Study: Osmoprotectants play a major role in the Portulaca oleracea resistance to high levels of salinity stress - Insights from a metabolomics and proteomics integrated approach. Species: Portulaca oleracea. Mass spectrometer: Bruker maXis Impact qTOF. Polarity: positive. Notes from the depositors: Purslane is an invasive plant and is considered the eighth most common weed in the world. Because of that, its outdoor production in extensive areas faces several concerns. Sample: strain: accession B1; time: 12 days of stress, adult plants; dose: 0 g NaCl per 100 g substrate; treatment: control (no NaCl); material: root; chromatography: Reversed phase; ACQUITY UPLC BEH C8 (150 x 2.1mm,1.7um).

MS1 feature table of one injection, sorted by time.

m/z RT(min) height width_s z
458.3 1.79 9.3e2 7 -
486.3 1.80 1.3e3 46 -
629.4 1.80 9.9e2 10 -
839.1 1.81 1.1e3 26 -
368.4 1.81 1.0e3 13 -
739.5 1.81 8.2e2 6 -
632.6 1.82 1.5e3 9 -
758.9 1.82 8.4e2 6 -
381.3 1.83 2.4e3 4 -
301.1 1.83 2.2e3 11 -
602.5 1.83 1.7e3 2 -
362.9 1.83 1.4e3 5 -
344.2 1.83 1.3e3 24 -
372.9 1.83 9.6e2 13 -
896.6 1.83 8.5e2 15 -
339.3 1.83 9.6e2 8 -
397.3 1.84 1.2e3 13 -
495.8 1.84 1.0e3 41 -
421.3 1.84 8.4e2 3 -
323.1 1.85 2.4e3 2 -
341.3 1.85 1.1e3 7 -
293.3 1.86 2.1e3 2 -
602.5 1.86 1.9e3 5 1
897.1 1.86 9.6e2 15 -
430.9 1.86 8.6e2 6 -
359.3 1.87 1.5e3 14 -
301.2 1.88 1.7e3 4 -
327.2 1.88 1.6e3 6 -
323.2 1.88 2.5e3 3 -
286.1 1.88 2.5e3 2 -
348.3 1.89 2.3e3 5 1
362.9 1.89 1.8e3 4 -
295.3 1.89 1.6e3 4 -
810.1 1.89 9.5e2 7 -
838.6 1.89 8.6e2 23 -
1013.2 1.89 8.6e2 12 -
315.2 1.89 8.4e2 5 -
502.5 1.90 1.0e3 8 -
492.8 1.90 9.2e2 14 -
323.1 1.91 2.4e3 7 -
700.8 1.91 8.2e2 7 -
954.7 1.91 8.2e2 4 -
286.1 1.92 2.2e3 5 -
327.2 1.92 1.6e3 7 -
663.5 1.93 1.3e3 25 -
425.4 1.93 8.5e2 3 -
301.1 1.93 1.9e3 4 -
337.3 1.93 1.4e3 2 -
407.3 1.93 1.0e3 5 -
378.9 1.93 9.4e2 9 -
1042.2 1.93 9.0e2 6 -
1012.7 1.94 9.4e2 6 -
310.9 1.95 1.8e3 15 -
425.4 1.95 1.1e3 8 -
301.1 1.96 1.9e3 2 -
371.3 1.97 2.2e3 3 -
319.3 1.97 2.0e3 5 -
374.3 1.97 1.8e3 3 -
471.8 1.97 1.2e3 14 -
502.5 1.97 1.0e3 8 -
330.2 1.97 9.5e2 4 -
307.2 1.98 2.1e3 5 -
489.8 1.98 1.2e3 3 -
377.3 1.98 8.5e2 9 -
362.9 1.99 1.6e3 11 -
436.3 1.99 1.1e3 40 -
867.6 1.99 1.0e3 28 -
751.6 2.00 9.0e2 8 -
327.2 2.01 1.8e3 5 -
681.5 2.01 8.6e2 16 -
323.1 2.02 2.4e3 5 -
803.5 2.03 9.7e2 4 1
700.5 2.04 1.1e3 6 -
604.8 2.04 8.6e2 19 -
955.7 2.04 8.3e2 4 1
959.7 2.04 8.3e2 7 -
301.1 2.05 2.0e3 5 -
372.3 2.05 1.3e3 8 -
353.3 2.06 1.2e3 19 -
406.3 2.06 1.1e3 24 -
954.6 2.07 2.2e3 5 1
306.1 2.07 1.3e3 12 -
925.7 2.07 9.0e2 40 -
289.2 2.08 2.2e3 34 -
505.9 2.08 1.4e3 41 1
461.4 2.08 1.3e3 23 -
850.5 2.08 1.1e3 5 -
285.0 2.09 2.1e3 59 -
307.3 2.09 1.2e3 6 -
657.4 2.09 9.8e2 10 -
868.1 2.10 9.4e2 4 -
617.4 2.10 8.6e2 6 -
960.0 2.11 1.2e3 13 -
720.2 2.11 1.1e3 26 -
438.4 2.11 1.1e3 16 -
781.1 2.11 1.0e3 19 -
295.9 2.12 1.0e3 5 -
295.3 2.13 1.1e3 5 -
833.5 2.13 9.3e2 4 -
752.0 2.13 8.8e2 6 -
373.9 2.14 1.0e3 6 -
758.9 2.14 9.2e2 13 -
323.1 2.15 2.4e3 8 -
364.4 2.15 9.3e2 5 -
293.2 2.16 9.5e2 4 -
700.8 2.17 8.6e2 10 -
371.3 2.17 2.4e3 3 -
362.9 2.17 9.9e2 3 -
1231.7 2.17 9.8e2 3 -
509.8 2.17 8.2e2 12 -
286.1 2.18 2.0e3 13 -
306.1 2.18 1.2e3 20 -
1210.8 2.18 1.1e3 5 1
327.2 2.19 1.5e3 5 -
717.4 2.19 1.4e3 6 -
299.9 2.19 9.0e2 7 -
695.5 2.20 1.0e3 6 -
372.3 2.20 8.9e2 2 -
490.9 2.20 8.2e2 8 -
906.7 2.21 2.3e3 8 1
751.6 2.21 1.3e3 4 -
402.3 2.21 8.2e2 5 -
301.1 2.22 2.1e3 6 -
329.2 2.22 8.8e2 6 -
296.3 2.23 1.3e3 6 -
635.5 2.23 8.4e2 5 -
371.3 2.24 2.2e3 7 -
400.3 2.24 1.3e3 7 -
315.2 2.24 1.1e3 42 -
338.6 2.24 1.1e3 5 -
758.9 2.24 8.6e2 4 -
338.8 2.25 1.2e3 4 -
338.6 2.25 1.1e3 4 -
806.7 2.25 1.0e3 5 -
339.1 2.25 8.5e2 5 -
307.2 2.27 2.6e3 5 -
750.6 2.27 2.4e3 7 1
295.3 2.27 1.2e3 8 -
323.2 2.29 2.4e3 6 1
490.9 2.29 8.8e2 21 -
301.1 2.30 2.3e3 4 -
956.6 2.31 2.3e3 6 1
569.4 2.31 1.8e3 9 -
432.3 2.31 8.2e2 5 -
327.2 2.32 2.0e3 3 -
879.5 2.32 1.1e3 6 -
329.2 2.32 2.6e3 88 -
309.3 2.32 1.8e3 2 -
301.1 2.32 1.6e3 5 -
551.4 2.32 1.5e3 6 -
960.0 2.32 8.5e2 12 -
310.9 2.33 1.9e3 8 1
857.5 2.33 1.7e3 7 -
323.1 2.34 2.5e3 7 -
307.2 2.34 2.1e3 5 -
836.5 2.34 1.3e3 9 -
299.9 2.34 9.8e2 10 -
371.3 2.35 2.3e3 4 -
327.2 2.35 1.5e3 3 -
331.9 2.35 1.0e3 7 -
286.1 2.36 1.8e3 5 -
295.3 2.36 1.3e3 4 -
575.5 2.36 1.1e3 4 -
312.3 2.36 9.5e2 6 -
739.2 2.36 9.2e2 5 -
736.5 2.37 1.5e3 6 -
858.5 2.37 1.1e3 6 -
853.6 2.37 1.8e3 6 -
442.3 2.37 1.1e3 13 -
715.5 2.38 2.2e3 3 -
331.3 2.38 2.1e3 4 -
489.8 2.38 1.4e3 3 -
477.8 2.38 8.6e2 3 -
419.3 2.39 2.5e3 18 1
461.4 2.39 9.3e2 13 -
960.0 2.39 8.5e2 12 -
457.3 2.40 2.5e3 14 1
301.1 2.40 1.7e3 8 -
424.4 2.41 1.1e3 17 -
693.4 2.41 1.1e3 8 -
438.4 2.41 9.2e2 9 -
797.5 2.42 2.4e3 3 -
778.5 2.42 2.1e3 8 -
671.5 2.42 1.1e3 4 -
295.3 2.42 1.0e3 4 -
573.5 2.42 1.0e3 9 -
371.3 2.43 2.2e3 3 -
780.6 2.43 1.4e3 4 -
868.1 2.43 8.2e2 13 -
323.1 2.44 2.5e3 4 -
697.5 2.44 2.1e3 8 1
286.1 2.44 1.6e3 6 -
523.9 2.44 1.5e3 71 -
926.2 2.44 8.6e2 7 -
295.3 2.45 1.3e3 3 -
779.5 2.45 1.3e3 9 -
741.4 2.46 1.5e3 8 1
468.4 2.46 1.4e3 16 -
362.9 2.46 1.1e3 4 -
294.9 2.47 2.4e3 2 -
812.6 2.47 8.2e2 7 -
395.4 2.47 2.1e3 4 -
308.2 2.47 1.0e3 44 -
676.5 2.47 8.2e2 6 -
371.3 2.48 2.4e3 3 -
362.9 2.48 1.3e3 4 -
415.3 2.48 1.2e3 2 -
809.6 2.48 9.6e2 8 -
467.4 2.49 2.0e3 3 -
323.1 2.50 2.6e3 7 -
327.2 2.50 1.6e3 4 -
483.4 2.50 1.1e3 9 -
433.3 2.50 1.0e3 23 -
492.9 2.50 8.5e2 23 -
751.5 2.51 8.2e2 9 -
467.4 2.52 2.3e3 2 -
406.3 2.52 8.4e2 4 -
1522.0 2.52 2.5e3 3 -
471.8 2.52 2.2e3 4 -
379.0 2.52 2.0e3 2 -
489.8 2.52 1.8e3 1 -
301.1 2.52 1.6e3 6 -
495.8 2.52 1.4e3 10 -
509.8 2.52 1.1e3 60 -
1223.0 2.52 1.0e3 5 -
295.9 2.52 9.1e2 3 -
759.2 2.52 8.6e2 9 -
461.4 2.52 8.5e2 6 -
415.4 2.53 2.4e3 5 -
867.6 2.53 1.1e3 26 -
810.1 2.53 1.0e3 14 -
1013.2 2.53 8.4e2 3 -
285.0 2.54 2.5e3 6 -
416.4 2.54 1.5e3 3 -
728.5 2.54 1.5e3 7 -
295.3 2.54 1.1e3 4 -
453.3 2.54 9.7e2 18 -
760.5 2.54 9.3e2 5 -
932.6 2.56 1.9e3 7 1
327.2 2.56 1.8e3 4 -
366.4 2.56 1.1e3 5 -
297.3 2.56 9.5e2 9 -
455.3 2.56 8.8e2 16 -
353.3 2.56 8.6e2 18 -
449.3 2.57 1.5e3 8 -
286.1 2.57 1.3e3 5 -
797.5 2.57 1.0e3 2 -
295.3 2.57 9.4e2 4 -
685.5 2.57 8.4e2 4 -
428.4 2.57 2.5e3 5 -
716.6 2.57 1.9e3 4 -
465.3 2.57 1.6e3 7 -
295.0 2.58 2.6e3 6 -
739.5 2.58 1.8e3 8 1
306.1 2.58 1.6e3 44 -
323.1 2.60 2.5e3 11 -
383.4 2.60 1.7e3 2 -
809.6 2.60 1.0e3 12 1
896.6 2.60 9.4e2 14 -
437.3 2.60 9.2e2 11 -
723.0 2.60 8.6e2 7 -
371.3 2.61 2.5e3 13 -
754.5 2.61 1.1e3 10 -
663.5 2.61 1.0e3 18 -
286.1 2.61 9.0e2 2 -
327.2 2.62 1.7e3 2 -
838.6 2.62 1.0e3 17 -
301.1 2.62 1.6e3 6 -
285.2 2.64 1.2e3 3 -
975.7 2.64 9.1e2 7 -
286.1 2.65 1.2e3 4 -
362.9 2.65 1.2e3 3 -
461.4 2.65 9.7e2 12 -
372.3 2.65 8.6e2 24 -
662.5 2.65 8.2e2 4 -
307.2 2.66 2.3e3 5 -
587.4 2.66 2.1e3 9 1
575.5 2.66 1.5e3 3 -
341.4 2.67 1.5e3 3 -
693.5 2.67 1.1e3 10 -
1171.8 2.68 1.7e3 7 1
653.4 2.68 1.2e3 6 -
739.5 2.68 1.1e3 17 -
665.4 2.68 1.1e3 7 -
623.1 2.68 8.2e2 20 -
429.4 2.69 2.2e3 9 -
285.3 2.69 1.5e3 4 -
773.5 2.69 1.3e3 4 1
295.3 2.69 1.2e3 5 -
1175.8 2.69 9.2e2 3 -
868.1 2.69 8.2e2 27 -
700.8 2.70 9.6e2 28 -
568.4 2.70 9.4e2 4 -
406.3 2.70 8.9e2 20 -
482.4 2.70 8.6e2 11 -
436.3 2.70 8.2e2 10 -
926.2 2.70 8.2e2 5 -
301.1 2.71 1.7e3 6 -
1147.8 2.71 1.6e3 6 1
718.5 2.71 9.5e2 9 -
377.3 2.71 8.1e2 5 -
576.5 2.72 1.9e3 10 -
430.4 2.72 8.2e2 7 -
307.2 2.72 2.2e3 13 -
353.3 2.72 1.0e3 40 -
663.5 2.72 1.0e3 8 -
362.9 2.72 9.2e2 5 -
349.3 2.72 8.2e2 4 -
717.4 2.73 1.9e3 8 -
802.5 2.73 1.2e3 12 -
359.3 2.73 9.7e2 8 -
590.4 2.74 1.4e3 8 -
467.3 2.74 8.6e2 6 -
415.3 2.75 1.2e3 11 -
421.4 2.75 9.6e2 2 -
700.5 2.75 9.2e2 7 -
696.5 2.76 2.0e3 8 -
595.4 2.76 1.7e3 4 -
674.5 2.76 1.4e3 8 -
723.5 2.76 1.3e3 7 -
551.5 2.76 1.2e3 6 -
578.4 2.76 1.1e3 15 -
437.4 2.76 8.7e2 8 -
815.4 2.76 8.2e2 4 -
311.3 2.77 2.3e3 5 -
388.4 2.77 2.0e3 7 -
465.3 2.77 1.6e3 7 -
404.3 2.77 1.4e3 6 -
1215.7 2.77 1.3e3 7 1
324.2 2.77 1.1e3 21 -
522.6 2.77 9.0e2 9 -
327.2 2.77 2.3e3 12 -
362.9 2.77 1.3e3 3 -
611.4 2.77 1.3e3 6 -
717.5 2.77 1.1e3 16 -
583.4 2.78 1.7e3 7 -
449.3 2.78 1.6e3 7 -
395.4 2.78 1.5e3 3 -
600.4 2.79 1.6e3 2 -
612.4 2.79 9.9e2 4 -
742.5 2.79 8.8e2 11 -
743.6 2.79 8.7e2 4 -
421.4 2.80 1.2e3 5 -
627.4 2.80 1.0e3 7 -
301.1 2.81 1.6e3 5 -
611.4 2.81 1.4e3 8 -
470.3 2.81 1.2e3 16 -
705.5 2.81 1.0e3 7 -
409.4 2.82 2.3e3 3 -
444.4 2.82 1.2e3 7 -
308.2 2.82 8.9e2 5 -
312.3 2.82 8.8e2 6 -
354.3 2.82 8.2e2 34 -
809.6 2.82 1.2e3 5 -
704.5 2.83 2.5e3 8 -
362.9 2.83 1.3e3 6 -
547.5 2.83 9.1e2 7 -
323.1 2.84 2.6e3 8 -
450.4 2.85 1.2e3 2 -
466.4 2.86 1.4e3 9 -
720.2 2.87 9.4e2 13 -
602.4 2.87 8.6e2 8 -
371.3 2.87 2.3e3 9 -
301.1 2.87 1.5e3 3 -
990.7 2.87 1.1e3 7 -
577.4 2.88 1.4e3 9 -
294.9 2.89 1.7e3 3 -
410.4 2.89 1.6e3 6 -
546.5 2.89 1.5e3 7 -
668.4 2.89 1.1e3 3 -
781.1 2.89 9.3e2 8 -
730.5 2.89 8.3e2 9 -
327.2 2.90 2.1e3 4 -
989.7 2.90 1.4e3 9 -
735.4 2.90 1.3e3 8 -
295.3 2.90 1.1e3 10 -
558.5 2.91 2.0e3 9 -
954.7 2.91 9.3e2 9 -
415.4 2.92 2.4e3 2 -
323.1 2.92 2.2e3 4 -
839.1 2.92 1.0e3 11 -
719.4 2.92 8.3e2 6 -
667.4 2.92 2.0e3 8 1
301.1 2.93 1.7e3 10 -
1191.8 2.93 1.1e3 6 1
295.3 2.93 9.5e2 2 -
559.5 2.93 8.6e2 6 -
1145.8 2.93 8.6e2 8 -
323.1 2.95 2.2e3 4 -
955.6 2.95 1.8e3 7 1
1045.8 2.95 1.2e3 5 1
752.0 2.96 8.7e2 4 -
559.5 2.96 8.7e2 8 -
362.9 2.97 1.4e3 3 -
354.3 2.97 1.0e3 8 -
463.3 2.97 9.6e2 5 -
371.3 2.98 2.6e3 6 1
467.3 2.98 1.0e3 12 -
438.4 2.98 9.6e2 33 -
323.1 2.99 2.4e3 3 -
